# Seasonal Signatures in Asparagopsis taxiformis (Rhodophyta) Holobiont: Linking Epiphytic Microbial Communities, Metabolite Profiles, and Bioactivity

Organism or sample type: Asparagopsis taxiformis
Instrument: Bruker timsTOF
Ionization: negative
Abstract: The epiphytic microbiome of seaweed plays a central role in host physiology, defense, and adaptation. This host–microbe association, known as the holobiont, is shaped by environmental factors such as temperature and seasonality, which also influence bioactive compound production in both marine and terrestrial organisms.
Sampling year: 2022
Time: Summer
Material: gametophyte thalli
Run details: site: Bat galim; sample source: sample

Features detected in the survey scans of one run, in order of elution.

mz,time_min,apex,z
144.9652,7.03,1.3e3,-
593.2379,7.06,2.4e3,-
627.1602,7.08,2.3e3,-
613.2439,7.08,2.2e3,-
615.2256,7.08,1.9e3,-
635.2250,7.08,1.8e3,-
657.2091,7.08,1.5e3,-
683.2309,7.11,2.2e3,-
745.2065,7.11,1.7e3,-
857.2833,7.17,2.2e3,-
569.3018,7.22,3.1e3,-
235.1347,7.22,1.9e3,-
689.1944,7.24,1.6e3,-
276.7996,7.24,1.5e3,-
244.9064,7.26,1.8e3,-
651.1569,7.26,1.7e3,-
310.8783,7.28,1.7e3,-
312.9150,7.30,2.8e3,-
350.8713,7.30,1.5e3,-
204.9136,7.31,2.4e3,-
100.9857,7.31,2.3e3,-
435.2753,7.31,1.8e3,-
222.9155,7.33,1.8e3,-
787.0982,7.37,2.3e3,-
559.2039,7.37,1.4e3,-
473.2674,7.42,2.5e3,-
379.2524,7.44,1.8e3,-
735.3033,7.51,2.7e3,-
795.4001,7.51,2.6e3,-
711.3342,7.51,2.3e3,-
791.0491,7.51,1.6e3,-
713.3221,7.54,1.9e3,-
817.3811,7.54,1.6e3,-
719.3208,7.54,1.5e3,-
803.3041,7.57,2.8e3,-
725.3977,7.67,2.9e3,-
881.2801,7.67,2.4e3,-
475.2831,7.71,1.8e3,-
204.9137,7.75,2.6e3,-
162.9604,7.75,2.2e3,-
251.2026,7.75,1.8e3,-
222.9157,7.77,1.5e3,-
114.9338,7.77,1.2e3,-
263.1659,7.82,2.9e3,-
140.9784,7.82,2.5e3,-
413.2919,7.84,2.9e3,-
539.3234,7.84,2.8e3,-
440.8615,7.88,1.6e3,-
312.9150,7.89,3.0e3,-
166.9579,7.89,1.5e3,-
100.9860,7.91,2.2e3,-
244.9065,7.91,1.9e3,-
350.8707,7.91,1.6e3,-
415.3223,7.93,2.7e3,-
144.9649,7.93,1.4e3,-
327.2906,7.95,2.7e3,-
286.8912,7.95,1.7e3,-
352.8639,7.95,1.7e3,-
310.8782,7.95,1.6e3,-
473.2657,7.97,2.9e3,-
194.9062,8.01,1.6e3,-
535.2127,8.05,1.5e3,-
571.2624,8.09,2.6e3,-
553.2986,8.12,2.6e3,-
641.2518,8.12,2.1e3,-
459.2860,8.15,2.2e3,-
465.2997,8.15,1.6e3,-
499.2793,8.17,2.0e3,-
565.2510,8.17,1.5e3,-
381.2474,8.19,2.0e3,-
194.9065,8.21,1.4e3,-
675.2621,8.24,2.9e3,-
134.8948,8.26,1.1e3,-
553.3145,8.28,1.9e3,-
465.3349,8.30,2.6e3,-
471.3475,8.30,2.0e3,-
244.9063,8.32,1.3e3,-
443.1421,8.36,2.4e3,-
352.8630,8.36,1.6e3,-
156.9551,8.40,1.3e3,-
116.9727,8.42,1.8e3,-
345.2833,8.46,1.2e3,-
236.1055,8.51,1.2e3,-
246.8986,8.54,2.1e3,-
343.2681,8.56,2.1e3,-
511.2516,8.56,1.5e3,-
301.2163,8.58,2.9e3,-
430.2500,8.62,1.9e3,-
535.2126,8.64,1.7e3,-
134.8948,8.66,1.3e3,-
447.3484,8.68,1.9e3,-
489.2687,8.70,2.7e3,-
327.1797,8.70,1.9e3,-
100.9339,8.70,1.4e3,-
419.1994,8.70,1.2e3,-
465.3068,8.72,2.4e3,-
365.2188,8.74,1.5e3,-
576.4315,8.78,1.8e3,-
465.3357,8.78,1.6e3,-
351.2034,8.78,1.6e3,-
134.9734,8.83,2.4e3,-
470.2615,8.83,1.7e3,-
127.0016,8.83,1.3e3,-
428.3387,8.85,2.2e3,-
271.2284,8.87,2.1e3,-
521.4213,8.90,2.4e3,-
487.1944,8.90,2.1e3,-
521.2203,8.90,1.7e3,-
523.2180,8.92,1.1e3,-
439.3584,8.94,1.4e3,-
369.2812,8.98,2.1e3,-
254.2495,8.98,1.6e3,-
305.2491,9.01,1.9e3,-
411.1704,9.01,1.5e3,-
411.2595,9.01,1.2e3,-
666.2405,9.01,1.2e3,-
114.9343,9.07,1.7e3,-
367.1636,9.07,1.4e3,-
410.2667,9.12,2.6e3,-
154.9476,9.12,2.5e3,-
627.4037,9.12,1.7e3,-
456.2707,9.15,2.3e3,-
517.2921,9.18,2.9e3,-
489.1911,9.18,2.1e3,-
536.2955,9.18,1.6e3,-
479.3580,9.20,1.6e3,-
345.0158,9.23,1.4e3,-
305.0037,9.26,1.8e3,-
405.0372,9.26,1.8e3,-
641.3071,9.30,1.7e3,-
493.3878,9.30,1.4e3,-
556.3023,9.32,2.2e3,-
602.4464,9.35,2.6e3,-
667.3072,9.35,1.9e3,-
391.0212,9.35,1.5e3,-
127.0015,9.38,1.8e3,-
130.9445,9.38,1.5e3,-
447.2388,9.40,2.5e3,-
493.3720,9.40,1.8e3,-
403.2645,9.43,2.4e3,-
665.4398,9.43,1.7e3,-
637.4329,9.45,2.6e3,-
465.3410,9.45,2.3e3,-
632.4572,9.48,2.5e3,-
720.3207,9.48,1.4e3,-
654.3020,9.48,1.1e3,-
648.2488,9.56,1.9e3,-
638.2715,9.59,2.5e3,-
488.2576,9.59,2.3e3,-
612.2710,9.59,1.9e3,-
328.2862,9.65,3.1e3,-
411.1696,9.65,1.2e3,-
382.3692,9.67,2.7e3,-
442.3899,9.67,2.6e3,-
428.3742,9.67,2.3e3,-
614.4466,9.70,2.2e3,-
592.4657,9.70,1.7e3,-
503.3745,9.74,1.6e3,-
421.2821,9.77,1.5e3,-
435.2971,9.80,1.5e3,-
634.2787,9.86,1.8e3,-
517.3905,9.86,1.3e3,-
448.2444,9.89,2.6e3,-
468.2515,9.89,2.6e3,-
456.2703,9.89,2.4e3,-
560.2789,9.89,1.8e3,-
652.2881,9.89,1.8e3,-
563.2495,9.89,1.8e3,-
648.2495,9.92,2.9e3,-
693.5078,9.92,2.9e3,-
703.3008,9.92,2.1e3,-
625.5055,9.92,1.9e3,-
511.2605,9.92,1.3e3,-
294.1793,9.92,1.1e3,-
493.3885,9.96,1.8e3,-
138.9403,9.99,3.0e3,-
140.9381,10.02,2.6e3,-
365.3430,10.02,2.3e3,-
720.3205,10.02,2.2e3,-
481.4263,10.11,1.6e3,-
406.2888,10.14,2.1e3,-
663.5199,10.14,1.5e3,-
630.4962,10.17,1.4e3,-
271.2284,10.17,1.3e3,-
326.2708,10.20,3.0e3,-
584.4912,10.20,1.4e3,-
626.2717,10.23,2.8e3,-
740.5683,10.23,2.2e3,-
786.5758,10.23,2.2e3,-
800.5900,10.23,1.6e3,-
465.3079,10.26,2.3e3,-
367.2623,10.26,1.8e3,-
776.5446,10.26,1.8e3,-
644.4988,10.32,2.0e3,-
612.4847,10.32,1.6e3,-
325.3120,10.35,1.2e3,-
833.3282,10.39,2.1e3,-
853.4886,10.39,2.1e3,-
683.3373,10.39,1.6e3,-
214.8353,10.39,1.4e3,-
